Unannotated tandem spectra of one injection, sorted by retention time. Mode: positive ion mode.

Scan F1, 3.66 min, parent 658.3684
m/z 173.0953 8 | 267.1565 7 | 337.1015 15 | 341.1229 9 | 347.1435 7 | 373.0994 8 | 380.0357 8 | 380.0884 7 | 649.3809 7 | 658.3702 100.

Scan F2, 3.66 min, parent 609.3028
m/z 181.0461 6 | 265.1413 3 | 267.1551 100 | 268.1601 12 | 293.1349 8 | 295.1561 3 | 297.1596 5 | 337.0997 8 | 365.1326 15 | 366.1297 6.

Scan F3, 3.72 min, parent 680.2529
m/z 244.0968 1 | 337.1030 44 | 338.1050 8 | 365.1342 100 | 366.1379 21 | 367.1409 3 | 367.2135 1 | 368.1402 1.

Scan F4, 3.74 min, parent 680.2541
m/z 337.1026 54 | 338.1076 6 | 365.1343 100 | 366.1369 26 | 367.1470 2.

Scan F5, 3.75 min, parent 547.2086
m/z 233.0770 23 | 234.0858 4 | 262.1151 5 | 307.1513 12 | 337.1037 100 | 338.1089 29 | 367.1267 5 | 373.3057 5 | 419.1411 4 | 547.2136 79.

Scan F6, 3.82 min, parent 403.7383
m/z 133.0862 89 | 148.0487 55 | 167.0719 92 | 177.1121 100 | 217.0847 53 | 219.0183 47 | 291.0978 55 | 315.0833 56 | 330.1031 42 | 331.1101 45.

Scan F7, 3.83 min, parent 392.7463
m/z 137.0591 100 | 181.0482 79 | 193.1618 48 | 196.0536 43 | 222.0517 42 | 234.1260 43 | 243.0722 44 | 285.0658 76 | 303.6672 47 | 327.1944 55.

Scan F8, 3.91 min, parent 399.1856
m/z 193.0702 22 | 211.0903 58 | 212.0842 9 | 229.0905 100 | 230.0925 20 | 231.0888 14 | 247.1011 90 | 248.1045 24 | 249.0999 12 | 381.1768 9.

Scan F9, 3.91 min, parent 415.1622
m/z 153.0200 6 | 189.0441 6 | 209.0466 21 | 227.0597 62 | 245.0691 95 | 246.0712 8 | 247.1072 4 | 263.0794 100 | 264.0812 8 | 281.0901 9.

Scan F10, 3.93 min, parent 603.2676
m/z 227.0591 12 | 245.0687 24 | 246.0732 2 | 263.0793 59 | 264.0833 5 | 281.0914 6 | 415.1622 100 | 416.1656 18 | 417.1662 4 | 433.1731 6.

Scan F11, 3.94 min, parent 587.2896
m/z 229.0912 5 | 247.1020 12 | 248.1033 2 | 381.1743 13 | 382.1790 4 | 383.1728 2 | 399.1856 100 | 400.1878 27 | 401.1862 16 | 402.1839 2.

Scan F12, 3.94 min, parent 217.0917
m/z 153.0253 100 | 157.0618 28 | 171.0314 70 | 189.0418 72 | 193.0404 64 | 197.0164 37 | 201.0416 77 | 207.0537 63 | 209.0478 69 | 215.0225 31.

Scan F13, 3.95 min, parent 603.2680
m/z 227.0580 17 | 245.0688 32 | 263.0788 84 | 264.0847 7 | 281.0884 9 | 365.1357 3 | 415.1624 100 | 416.1682 18 | 417.1655 5 | 433.1737 5.

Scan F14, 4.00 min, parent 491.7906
m/z 89.0610 48 | 133.0871 100 | 149.0621 22 | 177.1103 60 | 178.1189 17 | 221.1394 32 | 233.0772 60 | 265.1572 18 | 279.1569 26 | 283.1714 42.

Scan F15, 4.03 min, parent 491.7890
m/z 181.0524 36 | 233.0754 68 | 279.0716 61 | 279.1243 28 | 281.1375 33 | 283.1522 37 | 285.0632 100 | 303.0272 46 | 319.1124 28 | 388.1062 92.

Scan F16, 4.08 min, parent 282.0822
m/z 105.0343 68 | 149.0597 33 | 181.0383 18 | 197.0113 27 | 199.0467 20 | 200.0460 36 | 201.0442 30 | 215.0210 100 | 226.0616 16 | 268.0519 16.

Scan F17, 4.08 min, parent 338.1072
m/z 105.0354 54 | 106.0363 21 | 149.0582 19 | 179.0009 28 | 197.0115 45 | 199.0435 13 | 215.0231 100 | 216.0264 22 | 225.0620 20 | 285.0635 17.

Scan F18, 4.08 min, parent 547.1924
m/z 233.0784 14 | 234.0828 2 | 335.1800 2 | 337.1032 100 | 338.1066 18 | 339.1132 2.

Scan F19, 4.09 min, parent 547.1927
m/z 233.0777 13 | 234.0822 1 | 335.1815 2 | 337.1034 100 | 338.1060 22 | 339.1085 3.

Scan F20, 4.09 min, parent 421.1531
m/z 105.0330 37 | 106.0391 8 | 149.0591 100 | 150.0670 8 | 215.0243 7 | 217.0702 6 | 229.0746 18 | 233.0769 8 | 234.0836 5 | 247.0820 38.

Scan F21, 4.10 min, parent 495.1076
m/z 151.0398 21 | 211.0735 31 | 215.0239 21 | 237.0901 66 | 267.0563 21 | 279.1368 100 | 280.1386 23 | 285.0639 30 | 297.1472 69 | 298.1507 23.

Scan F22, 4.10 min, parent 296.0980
m/z 179.0015 36 | 195.0804 23 | 197.0104 46 | 199.0726 45 | 211.0710 44 | 215.0205 65 | 219.0793 26 | 223.0756 49 | 237.0905 100 | 279.1349 46.

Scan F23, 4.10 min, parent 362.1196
m/z 105.0340 76 | 106.0387 11 | 163.0752 100 | 164.0778 21 | 177.0547 9 | 257.0725 9 | 258.0858 13 | 267.0525 15 | 279.1404 9 | 353.0996 9.

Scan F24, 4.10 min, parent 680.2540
m/z 309.1618 1 | 335.1844 1 | 336.1831 2 | 337.1028 53 | 337.2259 1 | 338.1069 7 | 365.1348 100 | 366.1382 25 | 367.1433 5 | 369.1843 1.

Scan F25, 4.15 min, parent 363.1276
m/z 105.0332 100 | 163.0747 49 | 164.0789 62 | 177.0067 28 | 206.0500 31 | 215.0246 27 | 279.1359 36 | 285.0674 33 | 303.1656 20 | 353.1071 27.

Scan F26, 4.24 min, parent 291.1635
m/z 157.0712 10 | 175.0820 28 | 190.9552 5 | 191.0578 9 | 193.0920 100 | 194.0939 19 | 195.0879 13 | 209.0708 22 | 231.1124 13 | 273.1533 18.

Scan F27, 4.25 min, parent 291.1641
m/z 157.0710 6 | 175.0810 18 | 177.0780 6 | 193.0915 100 | 194.0928 17 | 195.0882 15 | 209.0671 15 | 231.1052 14 | 255.1440 10 | 273.1539 12.

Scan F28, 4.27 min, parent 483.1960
m/z 150.0687 11 | 182.0511 12 | 197.0093 10 | 221.0520 11 | 246.1265 14 | 261.1061 10 | 269.1114 13 | 311.1054 10 | 391.0736 10 | 483.1950 100.

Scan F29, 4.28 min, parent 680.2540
m/z 133.0844 2 | 179.0697 1 | 337.1036 55 | 338.1056 10 | 364.1798 1 | 365.1347 100 | 365.1888 2 | 366.1388 17 | 367.1425 3 | 367.2045 2.

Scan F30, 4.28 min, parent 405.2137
m/z 151.0367 9 | 155.0351 8 | 173.0461 9 | 175.0955 8 | 181.0497 8 | 191.0565 36 | 197.0096 7 | 209.0697 100 | 227.0791 9 | 289.0939 7.

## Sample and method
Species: Homo sapiens
Mass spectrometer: maXis
Study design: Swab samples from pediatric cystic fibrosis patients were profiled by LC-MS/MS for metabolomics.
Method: maXis LC-MS/MS
Clinical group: pediatric cystic fibrosis
Project: Pediatric CF samples
MassIVE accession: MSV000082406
